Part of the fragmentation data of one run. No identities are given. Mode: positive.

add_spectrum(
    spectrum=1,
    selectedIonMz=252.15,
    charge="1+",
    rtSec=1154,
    peaks={163.0271: 19, 164.0186: 12, 177.0226: 11, 178.1529: 3, 179.0536: 23, 180.0807: 21, 191.0282: 99, 192.1021: 92, 199.1668: 6, 200.0996: 49, 201.1826: 54, 204.1092: 4, 205.0624: 100, 206.1029: 99, 233.0866: 38, 234.0856: 61, 235.1780: 3}
)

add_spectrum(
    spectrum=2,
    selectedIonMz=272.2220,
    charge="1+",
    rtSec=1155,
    peaks={136.0734: 2, 145.9276: 3, 158.1272: 2, 180.7883: 3, 202.1272: 4, 212.0759: 5, 213.2251: 15, 214.0630: 3, 226.0677: 6, 227.0900: 3, 230.1053: 15, 231.0961: 2, 237.0361: 3, 240.1570: 11, 244.1247: 7, 254.1371: 55, 255.0487: 100}
)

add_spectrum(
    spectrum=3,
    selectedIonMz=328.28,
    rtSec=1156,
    peaks={108.9883: 18, 127.0326: 2, 154.9030: 55, 172.8788: 3, 208.1299: 2, 218.1968: 3, 225.0727: 3, 247.1418: 18, 255.1919: 4, 265.0673: 16, 270.1212: 4, 282.1831: 7, 283.0511: 100, 286.1876: 3, 292.0297: 9, 293.2374: 5, 298.2461: 2, 300.1629: 7, 310.0884: 34, 310.9087: 17, 313.2267: 3, 318.9402: 4}
)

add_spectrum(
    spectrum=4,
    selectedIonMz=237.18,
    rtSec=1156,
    peaks={95.0568: 2, 107.0020: 4, 109.1136: 8, 113.0214: 4, 121.0719: 3, 122.9788: 3, 149.1104: 2, 150.9660: 5, 159.0438: 3, 161.1109: 5, 163.0935: 3, 165.0796: 3, 175.1252: 10, 177.0544: 30, 178.0321: 2, 179.1100: 6, 181.1042: 4, 191.1508: 5, 195.1437: 2, 201.0705: 13, 209.1764: 3, 219.0901: 100}
)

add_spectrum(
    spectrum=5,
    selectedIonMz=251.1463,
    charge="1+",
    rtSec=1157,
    peaks={163.0209: 16, 177.0332: 7, 179.0668: 18, 191.0466: 97, 199.0667: 4, 200.1103: 50, 204.0655: 4, 205.0491: 100, 233.0636: 41}
)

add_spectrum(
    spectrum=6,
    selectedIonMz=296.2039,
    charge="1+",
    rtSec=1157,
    peaks={155.1497: 3, 171.1549: 3, 218.1033: 3, 232.0785: 5, 233.0035: 4, 236.1726: 7, 237.1803: 5, 238.0998: 6, 240.7973: 3, 242.2095: 4, 246.0323: 3, 250.1240: 9, 251.0815: 62, 253.9980: 7, 255.1134: 7, 260.2054: 16, 263.9526: 10, 267.9941: 11, 277.1340: 10, 278.0544: 100, 279.1831: 22, 282.1736: 3}
)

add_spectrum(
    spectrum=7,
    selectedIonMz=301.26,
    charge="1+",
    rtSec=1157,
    peaks={112.9939: 6, 175.1261: 3, 187.0764: 3, 213.2268: 4, 217.1185: 5, 227.2022: 7, 229.0934: 3, 237.1705: 5, 241.1664: 7, 244.1936: 4, 245.1990: 8, 247.0078: 3, 255.1358: 49, 256.0132: 75, 257.2425: 3, 265.0397: 13, 269.1581: 4, 273.0793: 8, 274.2189: 3, 283.0202: 100, 284.1410: 27, 285.9344: 4}
)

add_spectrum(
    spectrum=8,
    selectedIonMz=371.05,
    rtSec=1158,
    peaks={175.0605: 5, 186.9932: 65, 197.1087: 6, 201.0702: 11, 211.0066: 7, 215.0300: 23, 225.0546: 45, 226.1415: 12, 227.1731: 21, 229.1238: 85, 243.1411: 80, 244.1076: 100, 307.0816: 6, 311.0980: 5, 314.9542: 12, 325.0064: 12, 327.2275: 4, 329.0988: 7, 334.3268: 4, 335.1852: 9, 352.2150: 15, 353.0417: 92}
)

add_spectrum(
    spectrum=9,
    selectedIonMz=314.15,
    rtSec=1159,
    peaks={186.9684: 4, 196.0772: 3, 201.7832: 5, 224.1937: 4, 226.2023: 3, 226.9593: 4, 233.0565: 4, 237.2604: 5, 238.0747: 3, 251.1122: 11, 258.0558: 6, 268.0571: 11, 269.1084: 26, 270.2044: 4, 271.2279: 4, 272.0785: 7, 278.2051: 8, 281.9176: 7, 285.8943: 17, 296.1501: 100, 297.0639: 24, 300.1132: 6}
)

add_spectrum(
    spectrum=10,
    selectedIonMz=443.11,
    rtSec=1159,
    peaks={289.1751: 3, 297.3242: 8, 311.1864: 4, 315.1018: 13, 316.1182: 4, 339.8145: 4, 353.0699: 3, 361.0508: 4, 363.1459: 6, 371.2463: 4, 379.2197: 14, 385.1056: 4, 397.1249: 26, 397.7598: 4, 398.3741: 7, 399.3095: 18, 406.1090: 3, 407.0204: 26, 411.0163: 4, 424.2170: 27, 425.2010: 100, 426.1569: 4}
)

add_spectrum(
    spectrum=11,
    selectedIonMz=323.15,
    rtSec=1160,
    peaks={209.1008: 2, 235.1915: 2, 242.9815: 2, 251.0909: 100, 261.0999: 5, 263.1805: 5, 264.2131: 2, 267.1531: 2, 277.2061: 10, 279.1275: 5, 287.1783: 8, 287.8419: 2, 291.1503: 4, 295.2756: 6, 305.1652: 49, 306.1464: 2}
)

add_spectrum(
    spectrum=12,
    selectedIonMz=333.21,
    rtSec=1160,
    peaks={173.0347: 4, 188.9419: 3, 205.1303: 6, 206.2627: 8, 217.1307: 3, 221.1841: 2, 241.1259: 3, 254.9341: 6, 258.9524: 2, 262.9649: 2, 269.2479: 12, 271.0028: 6, 273.2232: 3, 277.0584: 4, 287.1844: 13, 289.1385: 2, 291.0750: 3, 297.0570: 16, 301.2990: 5, 305.1346: 3, 315.1328: 100, 316.1517: 5}
)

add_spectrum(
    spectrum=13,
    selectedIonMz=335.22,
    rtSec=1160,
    peaks={191.1644: 3, 219.1454: 3, 232.9770: 3, 253.0735: 3, 257.3055: 3, 261.1602: 3, 271.1564: 10, 275.1776: 4, 281.1573: 2, 289.1526: 16, 299.0478: 10, 303.2200: 3, 317.1273: 100, 318.0300: 3}
)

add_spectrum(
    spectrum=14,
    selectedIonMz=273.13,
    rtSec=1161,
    peaks={109.0722: 3, 121.1120: 3, 135.1000: 3, 147.0436: 3, 171.1297: 6, 175.0939: 4, 189.1187: 3, 202.9922: 5, 211.1512: 5, 213.0718: 12, 213.9648: 5, 214.9828: 9, 217.1375: 7, 226.9470: 10, 228.0086: 6, 230.0990: 3, 231.1126: 13, 237.1317: 9, 244.2208: 3, 245.1971: 12, 255.0981: 100, 256.1299: 13}
)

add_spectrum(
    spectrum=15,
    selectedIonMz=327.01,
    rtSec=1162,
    peaks={98.9178: 2, 155.0014: 2, 174.9002: 17, 250.8938: 100, 269.1502: 2, 270.1134: 3, 273.0662: 3, 281.1200: 5, 291.1058: 4, 308.2671: 5, 309.0795: 31}
)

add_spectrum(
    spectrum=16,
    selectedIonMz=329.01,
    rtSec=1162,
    peaks={98.8940: 5, 154.9520: 3, 174.8636: 21, 176.8421: 12, 201.0761: 4, 214.9926: 3, 229.0582: 2, 245.0958: 22, 247.1691: 3, 250.9216: 53, 252.9322: 100, 265.2836: 3, 269.2017: 11, 273.1724: 3, 283.1194: 28, 284.2191: 4, 285.1833: 6, 287.1537: 3, 293.1392: 6, 301.3183: 5, 310.2793: 18, 311.1096: 56}
)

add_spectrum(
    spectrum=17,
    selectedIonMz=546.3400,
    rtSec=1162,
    peaks={251.2778: 9, 282.1344: 9, 296.1621: 9, 419.1221: 26, 420.1034: 18, 433.3334: 8, 446.3326: 14, 457.3051: 23, 468.9715: 11, 472.1740: 8, 482.2742: 10, 487.2661: 31, 491.3529: 10, 500.2012: 17, 500.9607: 31, 502.4070: 11, 503.1080: 20, 504.9590: 13, 510.0865: 17, 527.4163: 12, 528.1813: 100, 529.0584: 74}
)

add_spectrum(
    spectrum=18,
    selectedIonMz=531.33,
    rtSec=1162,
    peaks={181.0997: 4, 217.2209: 4, 227.0514: 5, 233.1979: 10, 245.1525: 14, 250.9864: 9, 267.2505: 5, 269.2288: 22, 276.2789: 8, 277.0987: 6, 359.2140: 6, 385.1323: 5, 390.9043: 6, 403.1611: 18, 404.1505: 12, 449.0258: 7, 458.9998: 4, 467.4111: 5, 475.3314: 7, 493.0184: 4, 495.1656: 26, 513.0848: 100}
)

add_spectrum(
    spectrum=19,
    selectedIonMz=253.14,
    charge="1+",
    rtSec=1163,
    peaks={121.0207: 8, 124.9197: 8, 138.9808: 7, 146.9716: 44, 153.0362: 10, 163.9819: 12, 164.9848: 15, 178.0940: 8, 179.0231: 12, 180.0425: 19, 181.0307: 45, 191.0428: 21, 192.1059: 87, 193.0355: 78, 200.1483: 41, 201.1765: 56, 202.1122: 8, 205.0211: 20, 206.0877: 100, 207.0574: 89, 234.0711: 41, 235.0992: 80}
)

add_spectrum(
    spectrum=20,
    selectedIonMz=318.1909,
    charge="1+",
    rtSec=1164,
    peaks={112.9399: 26, 164.1084: 3, 167.2028: 4, 183.1529: 4, 188.1794: 4, 192.0921: 4, 230.0605: 6, 234.2024: 8, 246.1064: 4, 249.2775: 6, 254.2747: 18, 255.2952: 5, 258.1855: 5, 262.2658: 8, 272.1813: 30, 273.1449: 7, 282.0870: 24, 286.2122: 4, 290.1715: 5, 300.1487: 100, 301.0435: 68, 302.8819: 6}
)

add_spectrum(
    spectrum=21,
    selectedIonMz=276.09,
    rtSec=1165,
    peaks={159.1633: 10, 168.9558: 11, 175.1725: 6, 185.9040: 6, 189.0600: 18, 196.1702: 8, 208.2395: 8, 215.1712: 16, 216.2120: 13, 217.1895: 26, 218.0141: 8, 219.1721: 10, 230.0844: 17, 234.2163: 14, 239.2205: 6, 240.1707: 12, 244.1629: 18, 247.1508: 8, 248.1288: 30, 257.1237: 34, 258.0994: 100, 259.1053: 12}
)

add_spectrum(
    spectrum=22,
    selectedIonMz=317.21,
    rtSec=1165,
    peaks={158.8865: 4, 171.1314: 4, 175.0977: 4, 189.1933: 3, 190.1642: 4, 211.1269: 4, 215.0241: 3, 217.2078: 3, 219.1037: 2, 233.2178: 3, 239.0746: 3, 243.1506: 8, 245.0517: 4, 253.1294: 8, 257.0296: 11, 261.1379: 3, 271.1336: 30, 273.2119: 5, 275.1775: 3, 281.0739: 15, 289.1866: 8, 299.1329: 100}
)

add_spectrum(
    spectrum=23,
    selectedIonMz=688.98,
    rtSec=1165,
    peaks={294.2273: 10, 366.2584: 7, 379.3357: 8, 423.1478: 11, 482.4879: 9, 502.5966: 9, 525.1823: 10, 557.4487: 8, 559.9202: 7, 561.0568: 26, 565.2783: 8, 586.3725: 8, 625.1431: 14, 627.1665: 14, 645.3638: 14, 650.3923: 12, 651.2575: 9, 652.2176: 11, 653.2316: 25, 668.7814: 7, 670.2833: 75, 671.2224: 100}
)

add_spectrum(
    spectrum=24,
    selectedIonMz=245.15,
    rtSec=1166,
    peaks={83.0710: 5, 146.9049: 3, 161.0968: 6, 171.1765: 3, 174.9905: 94, 176.0867: 8, 176.9713: 33, 185.1352: 12, 187.1785: 9, 189.1590: 60, 199.1937: 13, 201.1302: 5, 202.1710: 5, 203.0636: 44, 209.1948: 5, 215.1549: 5, 216.1081: 3, 217.1559: 21, 226.9909: 100, 228.2466: 4, 230.0804: 23, 235.9822: 4}
)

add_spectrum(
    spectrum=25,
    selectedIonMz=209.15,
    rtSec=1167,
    peaks={112.9999: 1, 121.1137: 1, 123.1333: 1, 125.0778: 2, 134.9673: 3, 139.0867: 1, 149.0195: 3, 151.1905: 1, 153.0445: 7, 162.9927: 3, 164.0826: 1, 165.0415: 1, 166.0235: 1, 167.0355: 4, 168.1139: 1, 173.1359: 3, 181.1091: 2, 191.1121: 14, 192.1755: 1, 194.0867: 38, 209.1514: 100}
)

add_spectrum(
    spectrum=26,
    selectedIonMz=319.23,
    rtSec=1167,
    peaks={149.1612: 3, 158.8289: 3, 179.1069: 3, 180.9940: 3, 191.0805: 3, 219.1004: 3, 221.1875: 4, 231.1875: 5, 237.0802: 3, 243.1604: 3, 245.1324: 5, 249.1104: 8, 255.1090: 9, 259.2252: 7, 261.2540: 4, 265.2764: 4, 273.1244: 26, 275.1523: 5, 283.1673: 18, 291.0656: 9, 301.0880: 100, 302.0352: 8}
)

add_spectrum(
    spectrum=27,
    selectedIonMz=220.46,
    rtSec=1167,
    peaks={122.9025: 8, 138.1805: 7, 149.1882: 8, 151.0245: 6, 159.9803: 11, 161.0463: 8, 164.0779: 9, 173.0758: 7, 174.1484: 25, 175.0453: 19, 176.0711: 12, 177.1785: 9, 178.1028: 11, 179.0235: 19, 189.0947: 7, 192.1100: 21, 193.1075: 18, 202.1104: 100, 203.0663: 95, 204.1694: 21, 205.1418: 7, 206.0409: 8}
)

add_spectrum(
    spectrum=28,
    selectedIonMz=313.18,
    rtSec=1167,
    peaks={147.1273: 3, 157.1301: 3, 165.0324: 5, 185.2088: 3, 203.2039: 6, 211.2099: 4, 212.9611: 6, 229.1167: 32, 235.1519: 4, 239.1594: 4, 243.0415: 3, 249.3090: 4, 251.0714: 6, 253.1655: 11, 253.9606: 3, 267.1962: 15, 271.0358: 3, 277.1344: 11, 280.9987: 2, 284.9543: 9, 295.0793: 100, 296.2716: 3}
)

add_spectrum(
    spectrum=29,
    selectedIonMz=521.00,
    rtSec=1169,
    peaks={248.1253: 4, 249.0849: 12, 259.2420: 3, 393.1238: 13, 399.2607: 4, 421.4860: 7, 433.4161: 4, 439.2617: 8, 457.1629: 23, 458.1187: 4, 461.1163: 7, 466.6520: 7, 467.2341: 10, 475.0119: 26, 475.7574: 4, 476.2853: 8, 477.2268: 13, 484.2678: 10, 485.0298: 32, 502.0351: 36, 503.1441: 100, 504.0020: 10}
)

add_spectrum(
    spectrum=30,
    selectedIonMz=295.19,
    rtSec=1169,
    peaks={123.0851: 3, 171.0090: 2, 180.9604: 2, 209.1610: 2, 221.0748: 7, 231.1440: 3, 233.1899: 3, 235.0297: 4, 237.0915: 7, 239.0468: 5, 241.1539: 2, 248.1218: 5, 249.0605: 18, 250.3048: 5, 251.2609: 9, 253.0604: 6, 259.1275: 13, 263.0879: 5, 267.0249: 5, 277.0626: 100, 278.1697: 31}
)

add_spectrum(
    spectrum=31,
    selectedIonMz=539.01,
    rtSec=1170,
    peaks={256.3146: 6, 340.0807: 6, 377.2618: 7, 379.1409: 6, 394.1520: 5, 412.3276: 6, 429.4059: 7, 438.9824: 6, 451.3522: 9, 465.3184: 8, 474.9370: 14, 480.1611: 6, 481.9766: 12, 492.0540: 7, 493.0496: 14, 493.8989: 7, 495.2825: 14, 502.1312: 13, 503.1192: 52, 520.1253: 59, 521.1994: 100, 522.0952: 8}
)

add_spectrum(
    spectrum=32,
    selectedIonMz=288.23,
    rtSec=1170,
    peaks={87.9530: 9, 116.9889: 100, 130.9719: 50, 146.1133: 19, 173.0629: 81, 174.9962: 3, 184.0949: 9, 199.1785: 3, 204.2042: 3, 214.2610: 4, 218.2684: 5, 224.1900: 5, 228.9199: 3, 232.2087: 3, 242.2036: 10, 252.1360: 7, 255.9344: 4, 259.9756: 6, 270.0289: 52, 270.9078: 11, 272.2023: 3, 273.3010: 4}
)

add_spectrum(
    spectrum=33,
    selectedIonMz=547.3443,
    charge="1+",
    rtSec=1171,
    peaks={277.3302: 3, 327.1641: 2, 329.3803: 5, 383.3837: 3, 385.1472: 2, 418.8434: 6, 468.5041: 3, 472.8078: 3, 485.1779: 2, 487.3374: 45, 488.3600: 12, 489.4737: 3, 501.3698: 3, 503.1288: 2, 504.7234: 3, 505.6582: 2, 511.2405: 7, 515.3605: 4, 519.5444: 6, 529.0027: 31, 530.3818: 5, 547.3434: 100}
)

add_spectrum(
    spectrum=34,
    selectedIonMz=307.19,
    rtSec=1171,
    peaks={142.9101: 2, 165.1578: 2, 179.1008: 6, 191.1302: 5, 193.1413: 2, 219.1775: 6, 229.0534: 2, 233.0194: 5, 243.1761: 4, 245.0077: 3, 247.0742: 8, 261.1726: 11, 263.0766: 6, 264.2696: 3, 264.9697: 4, 271.1087: 10, 279.1407: 5, 280.3481: 2, 288.3267: 9, 289.0649: 100, 289.9929: 6, 292.0984: 3}
)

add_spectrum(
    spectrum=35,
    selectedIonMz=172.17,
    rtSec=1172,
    peaks={60.0242: 6, 87.9641: 3, 88.9496: 7, 90.0211: 4, 116.0195: 32, 126.0417: 4, 130.0770: 100, 131.0250: 3, 143.9417: 5, 153.9650: 13, 155.0865: 2, 157.0987: 7}
)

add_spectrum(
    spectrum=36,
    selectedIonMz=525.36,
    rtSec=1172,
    peaks={327.2660: 7, 360.2109: 5, 397.1983: 16, 404.9295: 5, 407.2595: 6, 409.1383: 8, 451.3223: 10, 465.1494: 17, 467.2784: 10, 479.2480: 10, 480.0682: 9, 480.8720: 7, 482.4534: 6, 487.8065: 8, 489.2691: 34, 490.3889: 14, 496.2299: 6, 497.3970: 10, 498.3128: 9, 507.0704: 100, 508.3099: 19, 517.2194: 10}
)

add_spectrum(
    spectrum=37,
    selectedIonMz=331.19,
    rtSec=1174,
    peaks={182.9853: 2, 203.0906: 2, 207.1771: 3, 217.1003: 2, 231.0633: 3, 241.2241: 2, 252.8917: 10, 254.9369: 7, 257.2917: 4, 259.2677: 2, 267.2188: 7, 268.8892: 6, 271.0842: 7, 277.1316: 5, 285.0865: 21, 287.1058: 6, 289.2077: 4, 295.1082: 15, 298.9225: 2, 302.9550: 5, 313.1076: 100, 314.0298: 4}
)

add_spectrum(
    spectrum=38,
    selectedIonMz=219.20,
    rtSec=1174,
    peaks={106.9259: 47, 119.1232: 7, 133.0961: 9, 134.8711: 7, 137.0473: 9, 144.9789: 8, 146.9919: 16, 149.1309: 9, 153.1877: 10, 159.1117: 21, 160.9918: 22, 162.9684: 24, 173.0308: 19, 174.0758: 10, 175.1139: 11, 177.0788: 43, 178.0407: 16, 186.9588: 9, 191.1611: 45, 201.0022: 100, 202.0493: 15, 203.1042: 56}
)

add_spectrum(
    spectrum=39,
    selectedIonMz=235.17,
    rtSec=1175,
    peaks={123.0226: 37, 137.0796: 3, 151.1746: 3, 161.1519: 8, 172.9777: 3, 175.0515: 10, 176.9689: 3, 178.9490: 23, 187.1444: 3, 188.9939: 12, 191.1383: 7, 193.0247: 11, 199.0154: 6, 202.8710: 2, 205.2231: 3, 206.0642: 6, 207.0493: 13, 214.2114: 3, 215.0668: 2, 217.0741: 100, 218.0474: 5}
)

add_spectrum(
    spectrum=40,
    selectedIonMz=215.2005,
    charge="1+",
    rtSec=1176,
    peaks={83.0098: 2, 84.0916: 2, 95.0972: 3, 95.9619: 4, 96.8881: 4, 109.9314: 3, 123.9698: 7, 148.0913: 2, 155.9863: 3, 170.0864: 2, 173.9911: 9, 174.9553: 11, 180.0261: 33, 187.1460: 3, 188.0841: 9, 198.1046: 100, 201.1473: 7}
)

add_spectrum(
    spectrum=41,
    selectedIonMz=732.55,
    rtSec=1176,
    peaks={335.2428: 9, 511.1659: 9, 536.1667: 9, 589.0076: 13, 605.1802: 30, 607.4112: 29, 654.1550: 9, 664.4642: 16, 670.0901: 16, 671.4352: 10, 672.1467: 20, 674.9833: 10, 677.0919: 12, 686.2349: 19, 686.9708: 30, 691.0898: 31, 696.1600: 15, 710.5143: 23, 713.8124: 9, 714.4954: 100, 715.2314: 34, 715.7339: 15}
)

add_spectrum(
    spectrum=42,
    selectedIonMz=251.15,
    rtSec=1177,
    peaks={122.9945: 3, 148.9839: 8, 159.0432: 3, 162.9961: 19, 167.1710: 3, 176.9844: 12, 179.1715: 20, 181.0911: 12, 189.2160: 3, 191.0576: 100, 195.0415: 3, 198.9854: 6, 200.1160: 41, 201.0339: 8, 202.9014: 3, 203.9629: 4, 205.0073: 89, 215.1292: 5, 219.0759: 3, 222.9719: 6, 233.0196: 85, 234.0166: 3}
)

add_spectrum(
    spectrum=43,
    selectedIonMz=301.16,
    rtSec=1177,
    peaks={112.9870: 39, 149.0305: 29, 154.8807: 4, 173.0749: 7, 185.0175: 4, 189.0787: 11, 203.1696: 4, 213.1813: 5, 219.2607: 5, 229.0303: 5, 231.2428: 4, 237.1872: 6, 241.1886: 12, 245.0722: 20, 255.0890: 28, 256.1219: 4, 257.0450: 4, 259.0214: 4, 265.0261: 16, 273.0714: 6, 282.9906: 100, 284.1583: 4}
)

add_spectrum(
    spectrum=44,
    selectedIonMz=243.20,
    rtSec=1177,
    peaks={165.0953: 3, 169.0599: 2, 189.0744: 14, 197.0063: 3, 200.9496: 2, 207.1095: 100, 215.0590: 4, 225.0317: 67, 226.1056: 5}
)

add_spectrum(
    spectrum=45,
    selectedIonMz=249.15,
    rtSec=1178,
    peaks={120.8922: 4, 135.1624: 3, 149.1035: 2, 151.0521: 18, 161.1432: 4, 164.9890: 100, 175.0467: 4, 179.0023: 36, 189.1328: 4, 192.9783: 20, 203.1359: 7, 205.1141: 2, 207.0795: 6, 213.1016: 10, 220.9814: 3, 231.0369: 53}
)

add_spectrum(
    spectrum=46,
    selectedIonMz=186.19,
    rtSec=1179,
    peaks={73.9870: 3, 126.0603: 7, 130.0766: 100, 144.0807: 4, 167.9832: 19}
)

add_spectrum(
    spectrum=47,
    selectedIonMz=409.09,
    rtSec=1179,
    peaks={163.2110: 4, 177.1126: 7, 203.1295: 4, 231.1861: 6, 235.1090: 4, 249.0912: 3, 259.1628: 3, 263.1625: 5, 281.1635: 73, 337.0411: 3, 345.1017: 9, 347.2528: 3, 348.6839: 4, 362.8868: 12, 364.1632: 6, 365.1454: 5, 372.2722: 4, 373.0617: 8, 375.9590: 3, 377.0932: 4, 390.2846: 19, 390.9957: 100}
)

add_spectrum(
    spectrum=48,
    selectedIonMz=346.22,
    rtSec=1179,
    peaks={113.0675: 63, 157.9725: 4, 189.1238: 5, 192.1981: 4, 207.0472: 5, 218.1970: 6, 258.7145: 7, 260.2294: 4, 268.1159: 5, 272.0365: 7, 275.2432: 5, 286.0427: 8, 300.1189: 25, 301.0630: 18, 302.0798: 7, 303.8198: 14, 310.1655: 9, 311.1085: 5, 313.9945: 10, 318.1690: 7, 328.1137: 100, 329.1805: 12}
)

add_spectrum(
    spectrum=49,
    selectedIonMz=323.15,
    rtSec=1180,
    peaks={195.0932: 3, 251.0759: 100, 263.2445: 2, 277.1287: 4, 287.1287: 4, 305.1000: 19}
)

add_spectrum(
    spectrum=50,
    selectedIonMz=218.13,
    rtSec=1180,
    peaks={86.0591: 3, 89.8754: 6, 103.8660: 9, 108.1067: 2, 125.9710: 6, 133.9453: 5, 144.0502: 4, 146.0156: 100, 152.1904: 4, 158.0621: 3, 162.0149: 33, 164.1186: 37, 168.0215: 8, 176.0256: 25, 185.9775: 7, 188.2115: 4, 190.0341: 4, 200.0203: 25, 203.0059: 4}
)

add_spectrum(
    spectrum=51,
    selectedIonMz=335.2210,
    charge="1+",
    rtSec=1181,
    peaks={161.0420: 3, 189.0559: 3, 197.1403: 4, 201.0260: 16, 236.8746: 3, 247.0890: 12, 253.2281: 6, 257.0024: 3, 261.2352: 4, 263.1438: 4, 271.2134: 13, 273.1701: 4, 275.1068: 7, 279.0664: 3, 281.1171: 5, 289.1144: 20, 290.2137: 3, 291.0370: 4, 299.1358: 18, 303.0294: 8, 307.0760: 7, 317.0846: 100}
)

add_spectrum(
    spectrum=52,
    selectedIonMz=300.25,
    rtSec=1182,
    peaks={186.0270: 5, 199.2373: 7, 201.9346: 4, 208.1251: 4, 212.1014: 5, 215.9663: 8, 237.2442: 15, 240.1359: 16, 241.0446: 12, 242.9996: 6, 253.9838: 5, 255.0464: 100, 256.0291: 5, 257.2252: 10, 258.0585: 5, 259.0844: 4, 264.2135: 9, 272.1372: 13, 273.2527: 5, 282.0623: 89, 283.0544: 29, 285.1262: 6}
)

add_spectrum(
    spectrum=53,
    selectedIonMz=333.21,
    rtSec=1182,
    peaks={173.1649: 3, 175.0305: 2, 191.1336: 6, 205.9861: 3, 232.9109: 3, 235.1057: 3, 253.1882: 4, 255.1120: 8, 257.1999: 3, 259.0870: 2, 269.2014: 5, 271.0981: 4, 273.0680: 7, 275.2238: 7, 279.0265: 4, 287.1503: 18, 289.0743: 4, 297.0315: 17, 301.2900: 3, 305.2662: 10, 314.3665: 5, 315.1473: 100}
)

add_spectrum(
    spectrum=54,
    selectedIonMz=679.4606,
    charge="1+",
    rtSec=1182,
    peaks={291.3099: 12, 329.3304: 13, 390.0016: 14, 447.0590: 14, 471.1322: 17, 484.3120: 12, 506.2533: 11, 551.4238: 40, 579.5472: 15, 617.0391: 12, 621.3650: 46, 625.2213: 11, 633.5642: 11, 635.4276: 22, 643.0399: 62, 643.6400: 14, 647.5013: 11, 661.1117: 100, 661.7868: 41, 662.4316: 12, 662.9366: 11, 670.5829: 12}
)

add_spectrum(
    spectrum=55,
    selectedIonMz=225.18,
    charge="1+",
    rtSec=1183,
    peaks={95.0330: 3, 96.9603: 3, 109.0081: 8, 111.0527: 8, 122.9835: 11, 137.1093: 11, 147.1454: 5, 151.0116: 6, 161.1181: 7, 164.9377: 15, 165.9177: 2, 166.9478: 4, 169.0458: 10, 179.0362: 11, 183.1978: 6, 183.9669: 6, 189.0661: 29, 193.0417: 3, 197.1872: 11, 207.1450: 100, 207.9902: 3, 210.1553: 4}
)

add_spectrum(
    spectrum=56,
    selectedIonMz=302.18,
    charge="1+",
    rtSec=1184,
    peaks={112.8818: 3, 169.1919: 2, 186.1297: 19, 197.0600: 3, 199.2010: 2, 215.0819: 26, 217.0882: 3, 227.1619: 2, 232.0923: 100, 238.1959: 2, 242.0783: 4, 256.0580: 60, 258.2122: 7, 259.1790: 3, 260.0972: 4, 266.2574: 4, 270.0367: 4, 274.1490: 3, 283.0717: 3, 284.0367: 83, 284.9742: 12, 302.1788: 8}
)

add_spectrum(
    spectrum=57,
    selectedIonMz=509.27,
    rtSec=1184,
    peaks={322.2306: 4, 347.1300: 4, 381.2264: 6, 389.2188: 7, 405.4438: 5, 425.2538: 6, 426.9159: 6, 435.1056: 4, 445.2263: 9, 446.3144: 5, 449.0665: 5, 453.2461: 4, 463.2448: 6, 464.0483: 14, 464.7444: 5, 465.3491: 14, 472.7338: 4, 473.3833: 8, 481.3011: 5, 482.0772: 5, 491.1384: 100, 492.0763: 16}
)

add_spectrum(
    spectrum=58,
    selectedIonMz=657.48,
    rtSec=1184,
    peaks={275.0262: 12, 341.9934: 10, 348.8919: 14, 464.9208: 7, 482.9978: 9, 511.6927: 13, 529.2977: 25, 530.1375: 21, 531.3328: 19, 533.0681: 9, 561.6368: 7, 577.2427: 8, 594.2343: 8, 595.1812: 9, 595.7204: 7, 611.1285: 7, 613.1933: 20, 614.2512: 12, 621.2577: 33, 638.4086: 8, 639.1617: 100, 640.1984: 10}
)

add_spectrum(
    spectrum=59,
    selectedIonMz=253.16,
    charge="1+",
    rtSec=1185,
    peaks={121.0154: 4, 123.0527: 5, 135.0794: 4, 136.9865: 5, 147.0522: 16, 149.0815: 7, 150.9864: 6, 153.0718: 8, 155.1907: 6, 181.0648: 9, 191.2088: 13, 192.0071: 7, 193.0148: 24, 196.9525: 11, 201.1160: 9, 203.2277: 38, 207.0088: 15, 217.0316: 5, 219.0604: 4, 225.0336: 12, 235.0964: 100, 236.1055: 4}
)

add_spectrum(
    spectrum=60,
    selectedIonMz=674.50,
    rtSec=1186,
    peaks={291.0210: 9, 398.2564: 6, 406.9380: 10, 412.3840: 6, 419.1281: 5, 485.2248: 5, 523.1024: 8, 528.3687: 9, 546.2812: 6, 547.1657: 10, 561.2021: 4, 593.6022: 5, 594.3058: 7, 599.2570: 6, 620.1851: 8, 629.2965: 6, 638.4338: 8, 639.2644: 16, 641.6851: 7, 646.4048: 5, 656.1424: 57, 657.1328: 100}
)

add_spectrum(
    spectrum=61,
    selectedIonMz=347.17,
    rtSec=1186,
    peaks={174.1418: 7, 185.0846: 5, 214.1644: 3, 217.0476: 7, 219.2092: 5, 247.1365: 5, 258.9936: 45, 269.1420: 4, 272.8033: 23, 283.0946: 6, 286.8302: 14, 288.9002: 4, 291.1871: 4, 301.0587: 14, 302.0654: 5, 305.0251: 3, 311.2165: 13, 315.1535: 4, 317.3275: 2, 328.2699: 14, 329.1041: 100, 330.2135: 4}
)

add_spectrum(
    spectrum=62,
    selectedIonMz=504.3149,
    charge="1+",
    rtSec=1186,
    peaks={325.1382: 37, 376.3156: 14, 377.0664: 21, 391.3841: 11, 405.2889: 9, 427.1978: 18, 440.6643: 33, 441.2507: 22, 442.7273: 25, 443.2294: 9, 445.1668: 9, 457.7142: 12, 458.4805: 22, 459.2796: 19, 460.3583: 20, 468.2964: 24, 469.3074: 11, 476.4189: 8, 485.4451: 21, 486.0847: 100, 487.0078: 71, 495.3189: 9}
)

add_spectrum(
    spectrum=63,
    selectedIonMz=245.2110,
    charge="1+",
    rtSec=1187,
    peaks={121.0287: 4, 137.0397: 3, 161.2106: 3, 163.1339: 7, 171.0350: 3, 175.0626: 8, 177.0081: 2, 186.0195: 6, 187.0780: 2, 189.1905: 3, 199.1962: 8, 200.0293: 6, 201.2062: 3, 203.1017: 10, 209.1491: 5, 213.8077: 2, 215.8907: 2, 217.1040: 22, 227.0957: 100, 228.0759: 7}
)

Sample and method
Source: Spheciospongia vesparium
Acquired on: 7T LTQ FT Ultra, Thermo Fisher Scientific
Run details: treatment: exhalent seawater; material: seawater dissolved organic matter extract; method: reverse phase LC, positive ESI, FT-ICR; setting: near-shore hard bottom reef
Study: MetaboLights MTBLS281 - GNPS Sponge exhalent seawater contains a unique chemical profile of dissolved organic matter
